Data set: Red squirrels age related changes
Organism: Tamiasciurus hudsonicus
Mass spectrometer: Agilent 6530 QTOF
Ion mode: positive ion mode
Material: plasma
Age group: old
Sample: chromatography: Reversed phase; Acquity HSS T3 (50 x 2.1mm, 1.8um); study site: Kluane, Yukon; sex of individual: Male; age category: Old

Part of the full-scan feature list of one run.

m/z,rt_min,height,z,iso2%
91.041,0.98,5.6e3,-,-
176.100,0.98,3.3e3,-,-
175.004,0.99,1.2e4,-,-
262.130,0.99,9.4e3,-,-
233.986,0.99,7.2e3,-,-
110.014,0.99,5.4e3,-,-
56.051,0.99,5.3e3,-,-
113.033,0.99,4.0e3,-,-
172.042,1.00,1.3e4,-,-
305.208,1.00,6.3e3,1,-
124.042,1.00,5.0e3,-,-
102.057,1.00,4.5e3,-,-
194.024,1.00,3.3e3,-,-
233.011,1.00,1.4e4,-,-
153.046,1.00,1.1e4,-,-
263.198,1.00,6.8e3,1,-
286.098,1.00,4.3e3,1,-
113.030,1.00,3.9e3,-,-
169.038,1.01,2.2e4,-,-
119.017,1.01,4.8e3,-,-
205.035,1.02,1.0e4,-,-
116.107,1.02,6.0e3,1,-
95.012,1.02,3.9e3,-,-
219.023,1.02,3.6e3,-,-
280.140,1.02,3.4e3,-,-
168.100,1.03,5.1e3,-,-
157.047,1.03,3.7e3,-,-
148.109,1.04,6.7e3,-,-
237.000,1.05,3.8e3,-,-
128.108,1.05,7.1e3,-,-
156.072,1.09,4.6e3,-,-
147.078,1.10,6.3e3,-,-
125.024,1.10,1.1e4,-,-
147.007,1.10,5.2e3,-,-
123.057,1.11,1.7e4,-,-
404.179,1.13,1.2e4,1,9
143.035,1.14,5.8e3,-,-
202.112,1.15,3.8e3,-,-
143.092,1.15,3.7e3,-,-
172.045,1.15,9.8e3,-,-
101.029,1.17,6.6e3,-,-
161.105,1.17,4.5e3,-,-
140.069,1.18,6.6e3,-,-
427.113,1.18,3.8e3,1,10
225.092,1.20,1.6e4,-,-
166.068,1.20,5.8e3,-,-
84.050,1.21,9.6e3,-,-
118.086,1.25,1.8e4,-,-
290.138,1.25,1.4e4,-,-
383.156,1.26,3.4e3,1,-
154.047,1.29,9.5e3,-,-
276.089,1.29,8.5e3,-,-
153.041,1.30,2.2e4,-,-
88.042,1.30,1.8e4,-,-
233.098,1.30,9.1e3,-,-
167.078,1.30,5.8e3,-,-
125.021,1.30,7.7e3,-,-
204.128,1.31,8.1e3,-,-
186.112,1.31,6.5e3,-,-
145.098,1.31,3.3e3,-,-
115.050,1.32,3.3e3,-,-
123.044,1.34,1.1e4,-,-
147.043,1.34,7.6e3,-,-
147.072,1.34,6.9e3,-,-
472.145,1.34,3.2e3,1,-
229.155,1.35,1.5e4,1,-
119.049,1.35,5.6e3,-,-
101.023,1.35,4.4e3,-,-
188.127,1.35,3.9e3,-,-
307.046,1.35,1.3e4,-,-
233.095,1.35,9.9e3,1,-
141.958,1.35,8.8e3,-,-
172.975,1.35,3.3e3,-,-
233.010,1.37,7.4e3,-,-
125.986,1.37,5.9e3,-,-
267.059,1.38,7.8e3,-,-
245.077,1.38,4.5e3,1,-
113.034,1.39,1.1e4,-,-
307.058,1.40,9.4e3,-,-
276.102,1.41,3.8e3,-,-
127.037,1.43,1.1e4,1,-
149.019,1.43,3.5e3,-,-
351.098,1.45,3.3e3,-,-
247.051,1.45,3.5e3,-,-
241.154,1.45,3.4e3,-,-
147.077,1.48,6.5e3,-,-
144.102,1.49,5.8e3,-,-
69.070,1.52,9.0e3,1,-
186.111,1.52,3.4e3,-,-
176.069,1.53,7.0e3,-,-
432.238,1.53,5.2e3,1,-
174.125,1.55,3.9e3,-,-
231.085,1.55,4.9e3,-,-
340.198,1.59,3.4e3,-,-
307.045,1.60,1.7e4,-,-
340.195,1.60,3.6e3,-,-
137.149,1.61,3.7e3,-,-
278.125,1.64,8.9e3,1,-
189.075,1.67,3.4e3,-,-
445.184,1.69,1.7e4,1,-
